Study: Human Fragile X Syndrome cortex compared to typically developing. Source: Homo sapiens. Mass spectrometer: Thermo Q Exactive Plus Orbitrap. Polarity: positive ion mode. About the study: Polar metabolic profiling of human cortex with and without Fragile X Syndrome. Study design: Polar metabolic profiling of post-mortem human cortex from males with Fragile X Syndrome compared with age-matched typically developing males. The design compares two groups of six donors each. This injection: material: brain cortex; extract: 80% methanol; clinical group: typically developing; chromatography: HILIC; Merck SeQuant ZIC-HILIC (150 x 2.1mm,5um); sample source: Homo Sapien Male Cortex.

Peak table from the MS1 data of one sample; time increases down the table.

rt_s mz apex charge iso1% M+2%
380 144.138 1.0e5 - - -
380 217.068 7.7e4 - - -
380 455.166 4.5e4 - - -
382 194.118 4.7e5 - - -
382 288.203 3.9e5 1 15 -
382 130.061 2.0e5 - - -
382 148.043 1.6e5 - - -
382 185.165 1.6e5 - - -
382 188.105 7.0e4 - - -
382 840.919 6.7e4 - - -
382 209.056 6.5e4 - - -
382 125.038 6.4e4 - - -
382 172.112 5.7e4 - - -
382 145.134 5.4e4 - - -
382 195.047 5.0e4 - - -
382 219.174 4.5e4 - - -
383 191.103 3.6e5 - - -
383 373.160 2.4e5 - - -
383 74.024 1.2e5 - - -
383 113.060 8.9e4 - - -
383 245.077 7.8e4 - - -
383 290.184 7.4e4 - - -
383 182.048 5.5e4 - - -
385 214.091 7.3e5 1 8 -
385 938.966 5.5e5 1 25 -
385 100.022 3.8e5 - - -
385 859.843 2.3e5 - - -
385 176.092 1.7e5 - - -
385 214.099 1.3e5 - - -
385 156.102 6.0e4 - - -
385 95.050 4.8e4 - - -
385 228.123 4.8e4 - - -
386 152.071 6.1e5 1 11 -
386 227.114 5.8e5 1 10 -
386 70.066 5.6e5 - - -
386 478.196 9.0e4 - - -
386 164.038 7.5e4 - - -
387 152.057 2.9e5 - - -
387 328.102 1.3e5 - - -
387 203.103 6.1e4 - - -
